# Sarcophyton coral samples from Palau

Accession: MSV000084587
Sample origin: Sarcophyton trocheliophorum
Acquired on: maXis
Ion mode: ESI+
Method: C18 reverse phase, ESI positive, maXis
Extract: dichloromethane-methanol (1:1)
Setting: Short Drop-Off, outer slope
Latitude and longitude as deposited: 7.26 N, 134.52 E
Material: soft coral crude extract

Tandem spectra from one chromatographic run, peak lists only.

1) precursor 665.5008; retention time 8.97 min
```
129.976 | 14,
147.990 | 100,
300.281 | 4,
500.482 | 3,
538.519 | 19,
539.520 | 5,
540.474 | 92,
541.477 | 38,
542.482 | 7,
558.485 | 100,
559.489 | 38,
560.493 | 8,
622.035 | 4,
665.500 | 96
```

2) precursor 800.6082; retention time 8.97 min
```
91.018 | 1,
104.077 | 24,
121.037 | 1,
132.076 | 8,
178.086 | 2,
184.053 | 33,
185.055 | 2,
216.905 | 2,
226.937 | 1,
261.205 | 1,
263.243 | 1,
284.812 | 1,
292.078 | 1,
320.846 | 2,
325.195 | 1,
400.299 | 1,
415.245 | 1,
423.223 | 1,
446.716 | 1,
473.351 | 1,
687.475 | 3,
763.314 | 1,
797.509 | 1,
797.623 | 3,
800.606 | 100
```

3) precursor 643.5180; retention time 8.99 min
```
95.055 | 4,
245.212 | 4,
256.249 | 4,
262.239 | 72,
263.242 | 15,
280.250 | 26,
281.254 | 6,
334.301 | 5,
500.480 | 100,
501.483 | 40,
502.488 | 8,
518.490 | 98,
519.494 | 35,
520.497 | 7,
625.507 | 4
```

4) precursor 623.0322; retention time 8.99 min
```
269.922 | 4,
289.930 | 5,
331.944 | 8,
351.951 | 5,
353.946 | 4,
393.964 | 17,
413.970 | 9,
415.966 | 10,
455.982 | 14,
457.979 | 4,
475.990 | 16,
477.985 | 30,
540.004 | 77,
541.006 | 8,
558.015 | 24,
623.031 | 100
```

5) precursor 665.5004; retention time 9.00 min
```
129.976 | 18,
147.989 | 92,
300.278 | 5,
538.517 | 19,
539.522 | 7,
540.473 | 82,
541.477 | 30,
542.478 | 7,
558.484 | 96,
559.488 | 30,
560.488 | 7,
622.027 | 5,
665.500 | 100
```

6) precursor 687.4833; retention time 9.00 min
```
129.046 | 1,
133.076 | 1,
145.075 | 1,
151.961 | 4,
169.079 | 1,
169.974 | 17,
177.066 | 1,
184.872 | 2,
189.146 | 1,
203.161 | 1,
205.103 | 1,
213.148 | 1,
219.109 | 1,
269.218 | 1,
285.172 | 3,
295.152 | 1,
303.181 | 1,
309.160 | 1,
313.272 | 1,
325.201 | 1,
331.178 | 2,
339.173 | 1,
357.194 | 1,
369.199 | 3,
445.297 | 1,
500.480 | 1,
535.331 | 1,
578.502 | 1,
625.437 | 7,
626.455 | 4,
627.449 | 2,
649.540 | 1,
669.466 | 1,
684.464 | 2,
685.470 | 6,
687.483 | 100
```

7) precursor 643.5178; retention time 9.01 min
```
95.054 | 4,
245.210 | 4,
256.249 | 3,
262.239 | 68,
263.242 | 13,
280.250 | 26,
281.253 | 5,
334.301 | 5,
500.479 | 99,
501.482 | 36,
502.486 | 7,
518.490 | 100,
519.494 | 40,
520.498 | 7,
625.506 | 4
```

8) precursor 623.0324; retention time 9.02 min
```
289.932 | 6,
290.915 | 4,
331.943 | 8,
351.950 | 6,
353.947 | 4,
393.964 | 16,
395.962 | 4,
413.969 | 11,
415.967 | 10,
455.982 | 15,
457.977 | 5,
475.990 | 17,
477.986 | 31,
478.987 | 4,
540.003 | 80,
541.007 | 9,
558.015 | 28,
623.031 | 100
```

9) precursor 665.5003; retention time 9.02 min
```
129.976 | 16,
147.989 | 88,
148.992 | 3,
300.278 | 4,
500.478 | 3,
538.519 | 16,
539.521 | 6,
540.474 | 93,
541.477 | 39,
542.480 | 8,
558.484 | 100,
559.487 | 40,
560.491 | 7,
622.024 | 6,
665.501 | 95
```

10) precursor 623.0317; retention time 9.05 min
```
269.922 | 3,
287.936 | 3,
289.931 | 5,
331.944 | 8,
351.949 | 7,
393.963 | 15,
413.972 | 10,
415.966 | 9,
455.984 | 14,
457.980 | 4,
475.990 | 15,
477.986 | 27,
540.004 | 77,
541.007 | 8,
558.015 | 23,
623.032 | 100
```

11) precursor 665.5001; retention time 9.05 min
```
129.977 | 16,
147.989 | 87,
166.002 | 3,
300.275 | 6,
538.517 | 17,
539.522 | 4,
540.474 | 80,
541.478 | 35,
542.479 | 7,
558.485 | 100,
559.486 | 31,
560.492 | 7,
622.027 | 5,
665.499 | 95
```

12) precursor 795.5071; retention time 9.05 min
```
86.063 | 1,
104.078 | 2,
132.076 | 1,
147.093 | 1,
161.111 | 1,
184.053 | 10,
184.870 | 1,
242.137 | 1,
243.068 | 1,
333.232 | 1,
335.250 | 1,
496.287 | 1,
497.302 | 1,
516.478 | 1,
517.274 | 15,
518.278 | 5,
519.290 | 13,
520.295 | 4,
521.289 | 1,
633.443 | 1,
701.434 | 1,
792.630 | 1,
793.534 | 1,
793.660 | 1,
795.505 | 100
```

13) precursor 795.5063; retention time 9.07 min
```
84.994 | 1,
104.078 | 4,
123.088 | 2,
128.116 | 2,
132.077 | 3,
135.095 | 2,
146.959 | 2,
149.109 | 2,
153.032 | 1,
162.885 | 1,
184.054 | 30,
185.054 | 1,
186.059 | 1,
203.014 | 1,
262.242 | 1,
284.801 | 2,
304.214 | 1,
333.227 | 1,
334.238 | 1,
335.248 | 1,
338.201 | 1,
352.790 | 1,
356.208 | 1,
517.278 | 16,
518.279 | 6,
518.494 | 2,
519.288 | 15,
520.293 | 5,
534.493 | 2,
657.464 | 1,
737.539 | 1,
738.553 | 2,
792.599 | 2,
793.519 | 1,
793.639 | 2,
795.504 | 100
```

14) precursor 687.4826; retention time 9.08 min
```
95.060 | 1,
129.976 | 2,
147.990 | 2,
151.960 | 2,
169.973 | 14,
184.868 | 1,
217.096 | 1,
325.203 | 2,
341.196 | 1,
355.172 | 1,
357.180 | 1,
371.223 | 2,
372.219 | 1,
431.250 | 1,
500.478 | 1,
518.491 | 2,
560.484 | 1,
578.514 | 2,
579.505 | 1,
625.450 | 1,
627.442 | 1,
628.465 | 1,
684.449 | 2,
685.463 | 3,
685.523 | 1,
687.482 | 100
```

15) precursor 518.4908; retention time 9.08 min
```
81.035 | 6,
105.041 | 9,
109.037 | 8,
109.070 | 6,
119.058 | 11,
121.038 | 7,
121.074 | 6,
128.927 | 6,
133.074 | 9,
134.078 | 8,
147.094 | 13,
184.869 | 11,
185.869 | 5,
245.213 | 7,
262.239 | 33,
263.241 | 6,
280.251 | 34,
281.253 | 15,
327.040 | 6,
335.306 | 8,
481.283 | 5,
500.480 | 100,
501.484 | 39,
502.490 | 18,
515.358 | 12,
518.490 | 54
```

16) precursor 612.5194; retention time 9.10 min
```
83.052 | 2,
84.996 | 21,
85.033 | 1,
85.069 | 1,
95.053 | 2,
97.071 | 3,
107.055 | 2,
109.072 | 1,
121.073 | 3,
123.090 | 2,
144.078 | 3,
145.079 | 1,
151.124 | 2,
153.102 | 1,
171.044 | 1,
171.097 | 1,
175.128 | 1,
177.143 | 6,
184.869 | 2,
195.154 | 8,
239.220 | 3,
245.142 | 1,
257.232 | 2,
267.143 | 3,
295.177 | 2,
297.194 | 22,
298.197 | 5,
326.222 | 1,
337.170 | 1,
356.269 | 1,
359.207 | 1,
609.413 | 1,
609.671 | 2,
610.416 | 2,
610.504 | 17,
612.520 | 100
```

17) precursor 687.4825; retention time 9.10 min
```
80.915 | 2,
107.055 | 1,
135.057 | 1,
147.987 | 2,
149.108 | 2,
151.961 | 4,
163.088 | 1,
169.974 | 13,
177.068 | 2,
184.864 | 1,
187.130 | 1,
203.161 | 1,
231.157 | 1,
281.041 | 1,
284.805 | 2,
286.804 | 2,
327.218 | 1,
341.197 | 1,
355.057 | 1,
359.020 | 1,
369.198 | 2,
370.202 | 1,
373.193 | 2,
383.328 | 1,
413.089 | 1,
500.479 | 2,
518.487 | 2,
560.512 | 2,
625.442 | 2,
659.428 | 2,
684.410 | 1,
684.447 | 2,
684.595 | 1,
685.435 | 3,
685.518 | 2,
687.482 | 100
```

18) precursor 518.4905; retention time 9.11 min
```
81.039 | 7,
95.053 | 8,
123.087 | 6,
137.107 | 12,
161.111 | 10,
184.867 | 12,
209.053 | 6,
237.094 | 7,
245.213 | 6,
256.249 | 7,
262.236 | 10,
280.251 | 37,
281.253 | 20,
335.301 | 8,
365.155 | 7,
500.480 | 100,
501.484 | 32,
502.487 | 10,
515.358 | 13,
516.362 | 8,
518.490 | 45
```

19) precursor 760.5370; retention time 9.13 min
```
184.053 | 2,
346.261 | 1,
480.288 | 1,
598.483 | 2,
599.489 | 1,
760.536 | 100
```

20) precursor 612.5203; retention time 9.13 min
```
83.052 | 1,
84.996 | 16,
86.000 | 1,
95.054 | 1,
97.070 | 1,
109.074 | 1,
111.053 | 1,
121.074 | 2,
123.090 | 1,
137.106 | 1,
143.082 | 1,
144.078 | 3,
151.124 | 1,
153.103 | 1,
153.141 | 1,
161.112 | 1,
177.143 | 5,
178.145 | 2,
184.869 | 2,
195.154 | 7,
239.222 | 5,
240.230 | 1,
257.234 | 4,
267.145 | 2,
275.247 | 1,
284.799 | 1,
297.194 | 28,
298.196 | 6,
356.270 | 2,
609.422 | 1,
609.677 | 2,
610.413 | 1,
610.504 | 9,
612.520 | 100
```

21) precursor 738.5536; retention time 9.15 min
```
81.037 | 5,
82.032 | 5,
83.052 | 5,
95.054 | 8,
109.072 | 14,
123.090 | 10,
135.093 | 5,
159.094 | 7,
165.141 | 5,
243.194 | 30,
244.199 | 6,
258.208 | 7,
260.223 | 100,
261.226 | 20,
263.223 | 11,
278.234 | 24,
279.237 | 5,
280.252 | 65,
281.253 | 13,
344.284 | 8,
358.303 | 5,
362.294 | 7,
376.314 | 28,
377.318 | 7,
394.324 | 13,
494.467 | 11,
495.471 | 5,
510.461 | 13,
522.464 | 29,
523.466 | 11,
540.474 | 25,
541.480 | 13,
542.483 | 6,
558.487 | 28,
559.489 | 11,
720.541 | 7
```

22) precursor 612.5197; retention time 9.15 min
```
84.996 | 13,
95.057 | 1,
97.071 | 1,
111.052 | 1,
123.091 | 1,
135.093 | 1,
137.105 | 2,
144.076 | 4,
145.082 | 1,
165.139 | 1,
177.143 | 8,
178.146 | 1,
184.867 | 1,
195.156 | 6,
196.158 | 1,
239.220 | 3,
257.234 | 3,
258.238 | 1,
275.242 | 1,
295.177 | 1,
297.194 | 22,
298.196 | 4,
355.179 | 1,
356.272 | 2,
357.201 | 1,
609.406 | 1,
609.668 | 1,
610.416 | 1,
610.507 | 10,
612.519 | 100
```

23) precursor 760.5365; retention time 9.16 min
```
163.125 | 1,
179.121 | 1,
184.053 | 9,
184.866 | 1,
189.151 | 1,
211.898 | 1,
213.914 | 1,
229.913 | 1,
280.255 | 1,
284.812 | 1,
352.785 | 1,
371.182 | 1,
441.297 | 1,
447.274 | 2,
448.281 | 1,
450.228 | 1,
480.291 | 1,
485.194 | 1,
507.163 | 2,
519.500 | 1,
533.367 | 1,
538.458 | 1,
576.414 | 1,
580.471 | 1,
598.485 | 3,
599.473 | 1,
689.486 | 1,
711.406 | 1,
729.400 | 1,
741.455 | 1,
743.391 | 1,
757.507 | 1,
757.591 | 1,
758.527 | 1,
760.537 | 100
```

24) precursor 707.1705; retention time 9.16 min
```
80.915 | 3,
109.072 | 3,
184.869 | 3,
201.147 | 2,
223.043 | 2,
225.151 | 2,
233.029 | 2,
281.043 | 2,
284.176 | 2,
297.172 | 2,
299.046 | 2,
301.041 | 3,
325.200 | 2,
340.191 | 2,
346.787 | 2,
355.051 | 2,
356.064 | 3,
357.058 | 3,
359.017 | 2,
359.054 | 2,
360.016 | 2,
373.081 | 3,
494.387 | 2,
639.467 | 2,
661.378 | 2,
703.403 | 2,
703.477 | 2,
704.493 | 2,
705.470 | 3,
707.170 | 100
```

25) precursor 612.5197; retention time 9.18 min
```
69.036 | 1,
84.996 | 19,
85.068 | 1,
95.054 | 4,
97.070 | 2,
109.071 | 2,
111.087 | 1,
121.073 | 1,
123.090 | 2,
144.077 | 5,
147.091 | 1,
151.125 | 1,
153.139 | 1,
171.044 | 1,
177.142 | 7,
178.145 | 2,
184.865 | 1,
195.155 | 7,
196.158 | 2,
213.163 | 1,
239.222 | 4,
257.233 | 4,
268.145 | 1,
275.246 | 1,
295.179 | 1,
297.195 | 26,
298.197 | 6,
356.272 | 2,
609.444 | 1,
609.672 | 2,
610.501 | 7,
612.520 | 100
```

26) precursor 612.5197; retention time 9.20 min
```
81.035 | 1,
83.053 | 2,
84.996 | 16,
85.070 | 1,
86.001 | 1,
95.054 | 1,
97.067 | 1,
109.072 | 2,
111.087 | 1,
121.076 | 1,
123.090 | 2,
135.091 | 1,
137.106 | 1,
139.086 | 1,
144.077 | 3,
177.143 | 8,
178.147 | 1,
184.869 | 1,
195.156 | 9,
239.222 | 4,
240.225 | 1,
241.130 | 1,
257.234 | 4,
258.235 | 1,
275.244 | 1,
284.804 | 1,
297.195 | 23,
298.198 | 6,
299.202 | 1,
337.164 | 1,
356.270 | 2,
357.272 | 1,
609.409 | 1,
609.676 | 2,
610.504 | 7,
612.519 | 100
```

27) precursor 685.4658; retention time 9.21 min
```
93.038 | 1,
147.989 | 1,
149.074 | 1,
165.067 | 1,
169.076 | 1,
169.975 | 2,
175.090 | 1,
187.087 | 1,
189.106 | 1,
205.105 | 1,
213.112 | 1,
215.087 | 1,
226.933 | 1,
284.992 | 1,
297.172 | 1,
315.179 | 1,
329.204 | 1,
330.198 | 1,
341.197 | 1,
343.177 | 1,
359.015 | 1,
369.196 | 15,
370.200 | 5,
387.204 | 2,
388.212 | 1,
429.220 | 7,
430.220 | 2,
578.513 | 2,
625.445 | 7,
626.449 | 2,
627.441 | 1,
667.463 | 1,
683.437 | 1,
683.504 | 1,
683.584 | 1,
685.466 | 100
```

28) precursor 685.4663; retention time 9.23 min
```
187.090 | 1,
213.110 | 1,
297.174 | 1,
329.201 | 1,
343.178 | 1,
369.196 | 19,
370.199 | 5,
387.208 | 3,
388.213 | 1,
429.219 | 10,
430.222 | 2,
431.228 | 1,
625.444 | 6,
626.449 | 2,
627.446 | 1,
685.466 | 100
```

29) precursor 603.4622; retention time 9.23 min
```
155.062 | 12,
157.078 | 15,
169.080 | 31,
171.095 | 26,
173.073 | 14,
185.076 | 30,
185.112 | 17,
187.093 | 19,
189.107 | 10,
195.097 | 41,
197.077 | 74,
198.080 | 12,
205.102 | 11,
213.110 | 84,
214.116 | 13,
215.089 | 12,
223.095 | 19,
229.106 | 16,
231.120 | 22,
237.147 | 19,
245.140 | 15,
251.163 | 14,
253.143 | 33,
255.159 | 11,
261.149 | 15,
269.178 | 19,
279.161 | 81,
280.166 | 18,
297.174 | 85,
298.178 | 19,
311.190 | 35,
312.192 | 13,
315.185 | 15,
329.200 | 100,
330.205 | 21,
347.212 | 22
```

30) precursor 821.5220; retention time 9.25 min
```
109.070 | 1,
132.078 | 1,
145.077 | 1,
163.125 | 1,
185.058 | 1,
243.194 | 1,
261.208 | 1,
335.249 | 2,
339.188 | 1,
369.196 | 2,
429.218 | 1,
519.289 | 21,
520.294 | 6,
521.297 | 1,
543.292 | 8,
544.297 | 3,
545.300 | 1,
625.447 | 1,
685.466 | 23,
686.470 | 8,
687.487 | 3,
750.557 | 4,
751.557 | 1,
752.541 | 1,
763.520 | 2,
764.511 | 1,
799.594 | 1,
817.613 | 1,
818.578 | 1,
818.615 | 1,
819.591 | 2,
821.520 | 100
```

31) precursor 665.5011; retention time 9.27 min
```
129.978 | 15,
147.990 | 82,
169.080 | 9,
173.074 | 6,
185.076 | 4,
189.106 | 5,
195.097 | 12,
196.103 | 4,
197.077 | 19,
213.110 | 12,
223.095 | 5,
231.120 | 5,
245.138 | 8,
251.166 | 4,
261.151 | 5,
279.163 | 18,
282.266 | 5,
297.173 | 21,
298.178 | 9,
300.279 | 10,
311.190 | 4,
329.202 | 16,
330.210 | 6,
500.477 | 4,
538.516 | 26,
539.522 | 9,
540.474 | 89,
541.476 | 36,
542.483 | 10,
558.485 | 90,
559.489 | 39,
560.489 | 6,
622.027 | 6,
647.488 | 4,
663.480 | 4,
665.499 | 100
```

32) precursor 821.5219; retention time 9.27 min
```
97.072 | 4,
104.076 | 3,
132.080 | 3,
133.076 | 4,
184.053 | 12,
184.865 | 5,
284.794 | 3,
391.141 | 4,
425.087 | 3,
427.210 | 4,
500.479 | 3,
507.621 | 5,
519.290 | 23,
520.293 | 4,
543.291 | 16,
575.419 | 3,
639.566 | 3,
683.455 | 4,
685.462 | 22,
686.472 | 9,
687.484 | 12,
688.483 | 5,
690.583 | 4,
750.561 | 5,
751.548 | 4,
759.527 | 3,
761.547 | 7,
763.520 | 17,
764.509 | 8,
765.521 | 3,
799.597 | 3,
817.606 | 10,
818.602 | 11,
819.509 | 5,
819.705 | 4,
821.521 | 100
```

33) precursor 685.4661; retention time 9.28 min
```
169.973 | 1,
213.110 | 1,
261.172 | 1,
297.171 | 1,
315.184 | 1,
329.202 | 1,
343.177 | 1,
347.209 | 1,
369.197 | 21,
370.198 | 5,
371.210 | 1,
387.208 | 3,
429.219 | 9,
430.221 | 2,
625.444 | 6,
626.449 | 3,
627.452 | 1,
667.452 | 1,
668.455 | 1,
685.467 | 100
```

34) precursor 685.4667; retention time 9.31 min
```
81.035 | 2,
83.054 | 1,
85.032 | 1,
95.016 | 1,
95.053 | 1,
147.093 | 1,
169.973 | 4,
184.869 | 3,
190.883 | 2,
213.109 | 3,
284.797 | 1,
297.171 | 2,
313.161 | 1,
317.185 | 1,
329.202 | 3,
337.166 | 1,
355.190 | 1,
369.195 | 25,
370.199 | 6,
371.209 | 3,
372.213 | 1,
373.187 | 2,
387.207 | 1,
429.218 | 15,
430.225 | 5,
431.239 | 2,
578.507 | 2,
625.448 | 6,
626.451 | 3,
627.452 | 1,
653.443 | 1,
667.460 | 7,
668.458 | 5,
683.454 | 1,
683.532 | 2,
685.467 | 100
```

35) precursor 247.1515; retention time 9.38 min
```
107.032 | 13,
123.060 | 4,
124.059 | 100,
148.064 | 27,
165.091 | 8
```

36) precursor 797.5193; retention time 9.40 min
```
104.078 | 7,
125.028 | 1,
127.012 | 1,
132.075 | 3,
163.127 | 1,
177.146 | 1,
178.085 | 1,
184.053 | 16,
185.056 | 1,
190.881 | 1,
226.934 | 1,
243.075 | 1,
283.004 | 2,
328.310 | 1,
335.246 | 3,
339.182 | 1,
340.224 | 1,
346.778 | 1,
355.178 | 1,
358.231 | 2,
371.250 | 1,
472.362 | 2,
519.290 | 22,
520.291 | 7,
521.300 | 2,
544.359 | 1,
630.416 | 1,
795.537 | 1,
795.674 | 1,
797.521 | 100
```

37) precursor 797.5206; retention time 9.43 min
```
86.064 | 3,
104.078 | 24,
124.973 | 3,
132.076 | 8,
133.082 | 1,
134.078 | 1,
146.958 | 3,
184.053 | 40,
185.055 | 3,
191.885 | 2,
260.196 | 1,
276.261 | 1,
283.002 | 2,
284.808 | 2,
325.196 | 1,
335.145 | 1,
340.220 | 4,
466.383 | 2,
472.348 | 1,
495.293 | 4,
499.275 | 1,
518.488 | 2,
519.235 | 1,
519.286 | 18,
520.297 | 3,
521.292 | 2,
540.467 | 1,
544.360 | 2,
627.441 | 2,
701.590 | 2,
738.551 | 1,
784.485 | 2,
794.582 | 2,
794.704 | 2,
795.546 | 4,
797.521 | 100
```

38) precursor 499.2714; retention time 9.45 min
```
90.945 | 7,
137.031 | 5,
157.080 | 4,
158.940 | 6,
162.884 | 5,
164.889 | 5,
177.065 | 5,
184.868 | 20,
226.873 | 5,
226.942 | 5,
284.802 | 22,
357.193 | 4,
485.326 | 5,
497.281 | 5,
497.381 | 6,
499.272 | 100
```

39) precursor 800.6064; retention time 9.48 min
```
104.078 | 22,
105.081 | 1,
107.056 | 1,
132.076 | 11,
133.079 | 1,
162.886 | 1,
178.086 | 2,
184.053 | 16,
189.145 | 2,
226.933 | 1,
231.195 | 1,
283.008 | 3,
284.799 | 2,
322.197 | 1,
327.213 | 1,
340.216 | 3,
341.225 | 2,
342.238 | 1,
358.227 | 5,
359.212 | 1,
389.177 | 1,
423.315 | 1,
519.298 | 1,
540.468 | 1,
541.479 | 1,
545.375 | 1,
631.491 | 5,
632.501 | 3,
687.467 | 1,
784.491 | 1,
785.494 | 1,
797.523 | 5,
797.662 | 1,
798.530 | 4,
798.637 | 1,
800.607 | 100
```

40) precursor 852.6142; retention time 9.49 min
```
85.068 | 7,
99.087 | 3,
107.056 | 5,
113.103 | 4,
119.059 | 4,
128.114 | 3,
137.034 | 5,
141.140 | 6,
158.940 | 4,
159.092 | 3,
169.173 | 8,
184.052 | 8,
201.145 | 3,
226.935 | 3,
253.271 | 5,
284.807 | 6,
285.798 | 3,
339.183 | 4,
342.764 | 4,
343.216 | 4,
425.302 | 6,
428.313 | 8,
552.508 | 3,
665.592 | 11,
667.604 | 100,
667.705 | 3,
668.610 | 56,
669.605 | 10,
685.473 | 7,
687.487 | 21,
688.486 | 9,
849.558 | 5,
849.736 | 4,
850.591 | 5,
850.650 | 4,
850.737 | 9
```
